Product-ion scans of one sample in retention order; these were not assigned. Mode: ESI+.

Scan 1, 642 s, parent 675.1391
mz,intensity
117.092,100
371.240,53
373.240,63
380.246,47
380.746,55
389.248,67
402.265,68
409.270,92
409.771,51
431.284,73
433.278,48
438.292,66
438.788,48
447.293,68
460.305,62
460.804,52
518.347,47
518.848,50

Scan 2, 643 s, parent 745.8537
mz,intensity
117.094,2
186.128,1
381.749,1
438.299,2
439.287,1
467.321,1
468.808,1
496.842,1
497.333,1
497.825,1
505.342,2
621.426,1
679.470,1
681.470,1
682.477,1
696.824,1
737.522,1
745.854,100

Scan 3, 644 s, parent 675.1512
mz,intensity
380.250,52
380.753,45
402.271,52
409.276,63
431.288,52
433.283,79
438.295,65
438.799,53
447.302,60
460.312,48
460.819,44
467.316,100
489.327,56
489.833,56
491.330,45
496.339,54
496.841,49
505.344,48

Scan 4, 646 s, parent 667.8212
mz,intensity
186.134,1
313.215,1
351.241,1
380.264,1
380.765,1
389.271,1
409.286,1
429.301,1
438.308,1
438.810,1
447.314,2
467.329,1
467.829,1
496.352,1
505.356,1
563.400,1
621.447,1
667.822,100

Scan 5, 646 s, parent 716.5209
mz,intensity
117.097,1
389.270,2
395.270,1
409.286,2
438.308,1
447.312,1
467.333,1
482.339,2
496.352,1
540.386,1
563.401,1
569.907,1
667.481,3
667.819,5
668.154,5
668.487,2
669.149,1
716.521,100

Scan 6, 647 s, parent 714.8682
mz,intensity
117.096,11
361.235,12
389.267,16
419.280,12
424.288,17
438.305,11
447.311,13
453.313,11
477.325,10
511.362,14
563.398,10
651.460,12
667.486,83
667.818,100
668.151,39
668.490,31
679.489,13
711.848,11

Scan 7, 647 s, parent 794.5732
mz,intensity
179.124,3
467.826,4
483.324,5
491.352,4
667.491,3
667.819,6
668.155,3
668.840,3
682.155,5
716.198,3
716.529,5
745.539,7
745.875,6
746.212,10
746.552,3
746.881,4
747.223,4
794.574,100

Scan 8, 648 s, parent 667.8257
mz,intensity
117.097,1
313.214,1
351.244,1
380.267,1
389.271,1
409.290,1
438.310,1
447.317,1
467.332,1
496.355,1
496.860,1
505.360,1
525.378,1
525.876,1
554.404,1
563.410,1
621.455,1
667.826,100

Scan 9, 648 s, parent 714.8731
mz,intensity
117.096,23
366.249,20
389.273,25
395.271,26
395.778,22
419.281,18
424.293,19
438.314,25
447.318,29
453.320,20
467.336,20
477.329,21
667.492,96
667.823,100
668.159,59
668.495,31
668.825,18
679.500,19

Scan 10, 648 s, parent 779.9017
mz,intensity
373.255,3
380.269,2
395.277,3
446.803,3
667.486,3
667.509,4
667.820,7
668.484,2
716.173,4
716.222,2
716.525,4
717.180,2
730.866,4
731.199,10
731.535,9
731.864,5
732.199,8
779.903,100

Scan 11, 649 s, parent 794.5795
mz,intensity
277.848,2
374.245,3
447.312,3
467.324,3
548.887,3
621.456,3
682.165,2
682.531,2
701.519,3
716.188,3
716.856,4
737.556,3
745.272,3
745.560,3
746.208,4
746.566,3
765.567,3
794.578,100

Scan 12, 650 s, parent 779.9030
mz,intensity
117.097,2
402.288,3
409.292,3
409.789,2
453.308,2
548.386,3
577.402,2
667.482,4
667.823,5
668.155,3
716.184,5
716.528,3
730.863,7
731.206,10
731.536,5
731.875,3
732.204,2
779.902,100

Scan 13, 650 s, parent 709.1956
mz,intensity
117.098,24
313.214,23
322.220,22
361.239,35
395.272,48
402.279,27
419.286,30
424.295,36
424.793,27
438.309,32
453.314,43
467.325,34
482.336,23
496.862,25
651.464,27
667.491,100
667.821,81
668.159,44

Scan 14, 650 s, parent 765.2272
mz,intensity
389.284,2
409.287,3
453.320,2
518.866,2
667.481,3
716.192,15
716.523,14
716.857,18
717.190,9
717.535,3
717.866,3
718.203,2
719.198,2
729.512,2
729.779,2
745.887,2
746.229,3
765.229,100

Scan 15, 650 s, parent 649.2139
mz,intensity
144.088,9
164.064,13
223.150,9
389.261,10
426.288,11
445.324,10
455.916,11
460.388,9
563.409,10
591.424,14
606.439,9
621.442,9
642.593,9
645.721,10
646.232,9
647.400,11
647.474,9
649.213,100

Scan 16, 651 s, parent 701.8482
mz,intensity
117.097,1
313.214,1
389.267,2
402.281,2
431.301,2
433.298,1
447.313,2
460.327,2
487.344,1
489.344,1
491.348,2
505.358,2
549.392,1
563.403,1
576.413,1
603.449,1
682.163,1
701.848,100

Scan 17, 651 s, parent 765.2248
mz,intensity
410.284,2
497.839,2
526.868,2
555.890,2
667.830,2
668.147,3
701.519,2
702.180,2
707.510,2
716.187,8
716.523,10
716.861,12
717.195,6
717.528,2
745.539,2
745.868,2
761.879,2
765.226,100

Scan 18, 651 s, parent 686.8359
mz,intensity
351.228,3
389.269,5
408.768,3
447.318,3
448.315,3
554.889,3
563.390,3
649.216,3
667.488,23
667.820,12
668.156,9
668.486,5
670.968,3
671.492,3
679.496,3
683.170,3
683.496,4
686.836,100

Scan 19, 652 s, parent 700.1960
mz,intensity
175.140,62
313.216,69
373.253,67
380.261,73
402.281,85
409.287,100
433.299,88
438.308,62
447.319,75
563.407,86
679.495,99
696.492,72
696.743,68
697.095,57
697.181,62
697.244,64
697.502,59
697.838,77

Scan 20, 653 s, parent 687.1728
mz,intensity
108.093,2
117.097,3
186.131,3
380.264,2
380.762,2
409.288,5
409.791,2
438.308,2
447.313,2
467.332,4
467.836,2
496.355,2
563.405,3
667.487,10
667.824,9
668.159,4
685.478,3
687.172,100

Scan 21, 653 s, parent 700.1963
mz,intensity
380.264,54
402.279,52
433.302,75
438.312,79
447.317,62
460.329,54
489.343,86
496.351,56
505.361,62
547.387,57
563.409,64
607.434,77
665.477,65
679.495,55
696.488,67
696.992,100
697.241,76
697.505,72

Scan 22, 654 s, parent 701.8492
mz,intensity
373.257,1
380.266,1
389.269,1
402.280,1
409.290,1
431.302,1
438.311,1
447.315,1
460.826,1
467.337,1
467.837,1
489.345,1
496.354,1
505.362,1
518.369,1
563.405,1
665.483,1
701.850,100

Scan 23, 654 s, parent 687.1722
mz,intensity
233.188,1
313.213,2
380.262,2
389.272,3
409.288,2
409.791,1
438.313,2
447.314,3
467.836,1
505.359,2
563.406,1
621.448,2
667.489,2
667.821,2
668.164,1
679.496,1
685.489,2
687.172,100

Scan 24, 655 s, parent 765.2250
mz,intensity
342.233,1
380.264,1
409.284,2
438.311,2
439.299,1
447.319,2
467.335,1
467.837,2
468.322,2
497.346,2
547.391,1
563.406,1
686.835,3
701.507,2
716.191,2
716.521,3
716.860,3
765.226,100

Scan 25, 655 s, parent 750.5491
mz,intensity
175.141,2
351.235,2
388.266,2
389.272,2
424.284,2
438.308,2
447.323,2
475.330,3
687.176,2
701.510,5
701.851,10
702.184,8
702.513,5
702.851,2
703.180,2
730.871,2
737.537,2
750.549,100

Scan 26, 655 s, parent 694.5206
mz,intensity
175.145,66
197.125,53
313.215,65
373.255,62
380.265,78
389.273,64
409.285,70
409.787,64
431.303,100
438.310,80
447.316,67
460.328,77
467.333,100
489.340,83
491.349,57
496.356,96
518.869,65
525.379,56

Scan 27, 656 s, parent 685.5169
mz,intensity
186.133,60
371.257,48
380.263,62
389.271,84
409.286,89
409.789,53
438.305,97
447.315,100
467.334,69
496.354,83
505.361,65
525.376,39
563.406,64
564.413,42
621.451,71
679.494,91
680.499,41
682.489,52

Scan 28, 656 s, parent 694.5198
mz,intensity
175.143,58
375.256,64
380.264,64
389.275,58
402.279,82
409.288,72
431.302,73
433.302,100
438.311,100
438.813,68
460.323,66
460.823,63
467.331,79
489.345,95
496.348,69
518.366,69
547.393,59
692.156,58

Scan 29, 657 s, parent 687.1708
mz,intensity
351.243,1
380.263,2
389.271,2
409.287,2
409.789,1
438.310,2
438.812,1
447.313,2
467.329,2
467.835,1
496.354,2
505.358,1
525.375,1
563.407,1
621.448,1
679.494,1
685.481,3
687.171,100

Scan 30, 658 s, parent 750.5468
mz,intensity
165.113,1
389.268,2
417.284,1
433.300,1
438.309,2
475.327,2
496.357,1
504.355,2
505.360,1
679.496,1
701.513,3
701.841,4
702.175,5
702.513,2
702.843,1
737.545,1
738.531,1
750.547,100

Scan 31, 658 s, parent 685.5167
mz,intensity
313.212,48
380.265,46
389.269,69
409.287,73
409.786,49
438.309,81
438.808,52
447.316,87
467.332,68
467.834,63
496.352,88
505.362,63
525.375,59
554.399,43
563.405,54
621.447,81
679.494,100
680.494,44

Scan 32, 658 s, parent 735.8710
mz,intensity
117.095,2
158.971,3
380.266,3
409.286,2
447.318,3
453.311,2
467.332,3
540.388,2
656.481,2
686.834,12
687.170,11
687.502,14
687.836,6
688.509,3
716.190,2
716.525,2
719.013,2
735.872,100

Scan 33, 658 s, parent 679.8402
mz,intensity
175.142,56
351.241,58
380.264,64
389.269,68
409.284,98
409.788,56
438.308,80
438.811,51
447.311,100
467.332,63
467.834,41
496.356,62
496.854,56
525.872,39
526.384,40
554.904,35
563.403,51
621.450,38

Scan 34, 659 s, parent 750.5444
mz,intensity
186.135,1
380.263,3
389.270,1
417.284,1
438.308,1
446.304,1
467.331,1
475.327,1
505.356,1
562.894,1
679.488,1
686.829,2
687.163,1
701.512,2
701.841,2
702.177,3
702.512,2
750.545,100

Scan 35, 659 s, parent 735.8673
mz,intensity
175.139,1
366.246,1
366.753,1
389.271,2
409.284,2
409.785,2
453.314,2
482.337,2
496.347,2
505.361,2
686.831,8
687.166,10
687.497,15
687.839,6
688.165,2
688.509,2
716.526,1
735.869,100

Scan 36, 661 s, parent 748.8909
mz,intensity
117.095,26
165.106,37
389.267,30
409.280,28
447.314,52
475.326,30
489.340,26
489.843,26
505.348,24
621.446,32
679.493,32
701.506,100
701.846,75
702.179,77
702.846,27
737.537,42
745.195,34
745.540,34

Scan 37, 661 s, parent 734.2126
mz,intensity
175.142,9
233.181,9
313.213,10
366.245,11
380.258,11
409.288,14
419.279,10
438.303,16
447.318,9
496.351,9
569.398,11
686.833,82
687.165,100
687.500,83
687.834,42
688.173,20
731.193,10
731.515,12

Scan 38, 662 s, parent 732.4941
mz,intensity
117.095,10
361.232,10
366.243,17
419.282,11
424.289,10
424.801,9
438.308,11
482.337,11
511.358,11
563.406,9
569.405,9
621.446,10
686.832,100
687.167,92
687.502,60
687.835,36
688.173,13
709.500,9

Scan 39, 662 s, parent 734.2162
mz,intensity
175.139,10
361.236,9
409.284,14
424.292,23
431.303,10
447.315,15
453.311,13
482.335,13
482.838,13
496.846,10
525.376,10
563.402,12
679.491,11
686.832,88
687.168,100
687.500,79
687.838,25
688.168,11

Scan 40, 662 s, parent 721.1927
mz,intensity
117.097,4
373.254,3
389.262,3
431.298,2
433.296,4
438.301,3
447.320,3
460.320,3
467.346,3
554.394,4
686.238,3
701.508,4
701.855,9
702.182,4
702.506,3
707.752,3
719.259,4
721.192,100

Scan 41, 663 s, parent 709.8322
mz,intensity
460.322,7
674.473,7
674.972,5
686.505,5
686.834,100
687.171,85
687.502,74
687.835,31
688.164,14
688.517,4
706.174,11
706.519,6
706.846,19
707.186,7
707.498,6
707.744,4
707.989,12
708.263,7

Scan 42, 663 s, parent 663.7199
mz,intensity
117.098,15
148.987,8
283.227,9
294.950,13
327.243,10
389.390,9
435.292,9
441.669,10
497.346,14
533.370,10
546.266,10
564.377,8
568.398,9
571.084,10
576.752,9
606.421,13
627.424,9
663.719,100

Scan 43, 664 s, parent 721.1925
mz,intensity
157.126,2
371.248,2
380.272,2
389.270,2
402.277,2
431.292,2
438.306,3
447.314,2
460.311,2
489.345,2
505.355,3
563.398,2
607.426,2
665.463,2
701.507,3
701.849,2
718.507,2
721.192,100

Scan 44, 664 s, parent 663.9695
mz,intensity
117.098,10
177.121,8
255.068,8
280.164,9
302.173,8
408.271,8
439.301,12
446.305,10
446.815,8
455.318,9
570.895,14
583.407,8
618.127,8
642.432,8
649.455,14
649.728,8
660.454,8
663.971,100

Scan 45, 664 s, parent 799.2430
mz,intensity
359.237,4
380.264,3
409.791,4
439.804,3
468.327,3
686.829,9
687.175,12
687.501,6
721.542,4
735.517,6
750.211,5
750.544,7
750.881,14
751.200,5
751.556,5
785.517,3
793.903,6
799.244,100

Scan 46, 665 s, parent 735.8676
mz,intensity
337.225,1
361.235,1
380.268,1
389.285,1
402.271,1
409.287,2
438.806,1
453.311,1
482.333,1
496.350,1
511.364,1
621.452,1
686.832,2
687.167,3
687.504,4
687.831,3
733.763,1
735.868,100

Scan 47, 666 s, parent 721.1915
mz,intensity
175.140,1
380.259,2
389.268,1
402.274,1
409.283,1
431.299,1
438.306,1
447.311,1
451.313,1
460.321,1
496.352,1
505.355,1
547.382,2
547.877,1
612.432,1
679.489,1
683.487,1
721.191,100

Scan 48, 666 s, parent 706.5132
mz,intensity
117.097,3
175.140,3
313.217,4
379.254,3
380.258,5
409.791,3
467.328,3
525.376,7
561.382,4
563.396,6
674.988,5
680.488,4
686.475,3
686.828,27
687.165,25
687.499,15
687.834,8
706.515,100

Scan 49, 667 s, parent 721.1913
mz,intensity
117.098,1
351.242,1
375.248,1
389.265,1
409.287,1
431.299,1
433.298,1
438.310,2
447.313,1
467.327,1
489.339,2
489.842,1
496.347,1
505.362,1
563.394,1
621.447,1
679.487,1
721.193,100

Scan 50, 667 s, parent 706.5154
mz,intensity
117.097,4
175.141,2
313.213,2
351.243,2
389.269,3
409.284,2
409.784,2
438.310,3
447.305,3
467.324,2
496.850,2
497.351,2
505.357,2
686.833,9
687.168,9
687.501,6
687.835,3
706.515,100

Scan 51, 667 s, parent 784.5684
mz,intensity
177.118,2
314.199,2
331.225,2
380.258,2
382.255,2
409.279,2
417.270,2
447.321,3
467.324,2
613.422,3
706.510,2
721.185,2
735.530,3
735.863,4
736.203,6
736.538,4
782.495,2
784.566,100

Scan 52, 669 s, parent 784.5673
mz,intensity
391.248,3
395.267,3
410.263,2
453.818,3
460.312,3
475.325,4
497.838,2
505.351,3
621.442,3
721.202,3
721.524,3
735.526,5
735.872,10
736.073,2
736.195,5
736.527,4
779.169,3
784.569,100

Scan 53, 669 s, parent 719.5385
mz,intensity
117.097,51
175.141,59
375.251,82
389.268,76
402.276,87
431.801,64
438.306,100
460.320,67
467.328,50
496.357,84
496.849,65
505.362,58
518.369,50
518.868,60
525.374,51
547.386,51
621.446,72
716.516,79

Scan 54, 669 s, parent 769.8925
mz,intensity
281.700,3
359.235,3
409.281,4
431.311,6
447.328,4
475.334,3
475.843,3
518.354,3
554.389,3
562.895,3
720.858,14
721.192,14
721.531,19
721.850,10
722.188,5
750.558,4
750.862,3
769.892,100

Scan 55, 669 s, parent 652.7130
mz,intensity
330.217,13
351.238,7
378.062,7
409.282,7
429.307,9
460.824,7
470.326,7
481.353,7
507.328,8
519.873,7
540.874,7
600.416,9
603.310,8
607.409,7
635.297,8
638.447,7
650.230,7
652.713,100

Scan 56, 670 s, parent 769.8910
mz,intensity
179.123,3
433.298,2
438.303,2
453.321,2
482.837,2
517.869,2
563.399,2
569.403,2
582.404,2
622.454,2
649.475,2
706.514,3
720.858,8
721.196,8
721.527,13
721.856,7
722.200,2
769.894,100

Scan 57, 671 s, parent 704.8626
mz,intensity
117.097,37
342.239,40
380.265,37
389.269,65
400.276,33
409.283,60
438.308,57
438.805,42
447.310,100
467.329,67
467.830,39
496.352,77
505.355,49
525.373,51
554.400,45
563.402,35
621.450,54
679.493,54

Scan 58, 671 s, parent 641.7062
mz,intensity
89.071,12
163.007,12
233.083,11
234.156,9
343.221,11
365.022,9
386.774,10
437.213,9
446.307,12
467.312,10
475.817,9
476.813,12
504.850,10
534.353,11
599.429,9
605.436,10
622.757,10
641.707,100

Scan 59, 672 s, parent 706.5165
mz,intensity
117.096,1
313.211,1
380.261,2
389.268,1
409.286,2
409.791,1
438.309,2
447.313,1
467.330,2
496.350,1
496.856,1
505.358,1
525.372,1
554.394,1
563.404,1
621.447,2
679.492,1
706.517,100

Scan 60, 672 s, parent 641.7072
mz,intensity
291.232,7
329.188,9
360.233,7
368.261,9
373.255,9
461.327,7
489.338,16
496.359,7
497.356,7
555.392,9
577.416,8
584.407,10
591.406,9
594.436,7
626.812,8
635.572,7
638.412,7
641.710,100

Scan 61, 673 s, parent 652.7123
mz,intensity
315.720,10
363.220,13
410.789,13
418.774,10
426.958,12
438.314,11
443.158,10
467.328,10
477.340,9
496.352,15
514.347,9
521.713,10
525.381,11
562.376,13
586.408,10
591.410,10
641.470,10
652.712,100

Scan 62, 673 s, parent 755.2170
mz,intensity
99.083,2
117.098,3
380.261,3
409.289,3
419.286,3
444.314,3
453.313,3
453.826,3
482.337,2
496.346,3
706.182,12
706.516,19
706.574,3
706.849,20
707.193,6
707.524,5
735.869,3
755.218,100

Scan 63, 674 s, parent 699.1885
mz,intensity
186.131,29
233.185,31
313.209,38
380.264,49
389.269,43
409.282,44
409.787,34
429.301,27
438.308,100
438.809,29
447.312,47
467.329,70
467.827,83
468.335,28
496.353,32
505.357,36
525.373,30
554.394,28

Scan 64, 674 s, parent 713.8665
mz,intensity
117.098,37
373.252,41
380.265,100
389.268,50
409.283,52
438.309,61
438.814,68
460.332,43
467.326,53
489.344,48
496.349,61
525.380,61
547.890,45
563.400,52
711.004,43
711.249,83
711.505,78
711.842,42

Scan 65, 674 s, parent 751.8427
mz,intensity
117.097,6
371.259,5
389.264,6
409.291,6
424.294,6
424.787,5
453.317,5
467.326,7
482.835,7
525.376,6
547.708,5
569.400,7
706.180,77
706.517,100
706.850,66
707.186,28
707.518,15
750.205,6

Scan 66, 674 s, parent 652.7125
mz,intensity
188.116,8
380.764,8
392.279,7
393.231,8
400.774,7
408.279,8
409.767,7
425.296,8
438.312,9
448.304,7
476.325,7
508.000,7
525.367,9
546.006,8
585.410,11
615.429,12
622.452,9
652.713,100

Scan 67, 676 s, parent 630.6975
mz,intensity
90.075,12
163.002,19
308.038,15
344.236,13
364.250,13
395.761,14
396.756,12
424.284,11
460.321,11
494.023,12
534.366,11
594.179,12
599.429,11
606.453,12
608.659,13
616.966,11
628.422,18
630.707,100

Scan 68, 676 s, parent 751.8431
mz,intensity
337.226,7
380.260,8
419.280,8
424.287,10
467.327,8
467.826,6
482.329,9
496.352,7
540.381,10
706.179,100
706.516,96
706.849,67
707.182,31
707.515,14
707.853,7
720.852,7
737.550,8
750.215,7

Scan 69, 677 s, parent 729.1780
mz,intensity
677.975,4
686.827,6
705.919,5
706.178,90
706.514,100
706.623,7
706.846,82
707.182,27
707.255,5
707.519,14
707.851,4
711.244,7
725.524,7
725.863,8
726.032,5
726.204,8
726.533,6
727.193,7

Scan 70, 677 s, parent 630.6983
mz,intensity
108.092,7
141.068,9
261.151,6
329.223,7
361.206,6
371.258,7
378.266,9
426.288,7
432.277,6
435.299,7
496.350,9
504.872,6
567.393,7
583.906,7
609.448,7
627.229,7
629.125,9
630.694,100

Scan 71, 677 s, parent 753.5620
mz,intensity
117.099,14
409.285,15
409.782,9
431.297,9
438.313,18
447.311,12
453.312,20
496.352,14
525.879,12
569.399,9
679.486,12
706.180,91
706.514,100
706.847,77
707.185,40
707.523,11
723.515,10
750.884,11

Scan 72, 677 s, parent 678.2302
mz,intensity
108.090,12
186.127,11
226.965,11
239.159,11
440.996,11
454.292,10
458.831,9
476.844,13
497.832,11
555.384,13
569.387,10
583.387,10
641.456,13
657.167,10
658.462,10
674.724,14
674.987,11
678.229,100

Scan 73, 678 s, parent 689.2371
mz,intensity
90.981,10
117.097,12
215.832,9
216.940,10
319.201,11
396.259,9
408.282,9
424.299,9
440.280,10
461.323,11
533.362,12
669.080,9
686.480,9
686.833,27
687.163,27
687.275,9
687.497,33
689.237,100

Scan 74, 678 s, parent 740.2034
mz,intensity
158.968,4
248.170,3
371.261,4
375.245,3
402.278,4
431.296,5
467.821,4
489.344,7
518.360,3
567.412,3
576.415,4
670.974,3
720.853,16
721.198,11
721.524,5
726.010,3
736.542,6
740.207,100

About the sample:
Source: Mus musculus
Instrument: maXis
Treatment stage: Post-treatment
Method: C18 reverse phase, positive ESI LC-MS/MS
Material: feces
Time: day after treatment: d8
Treatment: drinking water only (control)
MassIVE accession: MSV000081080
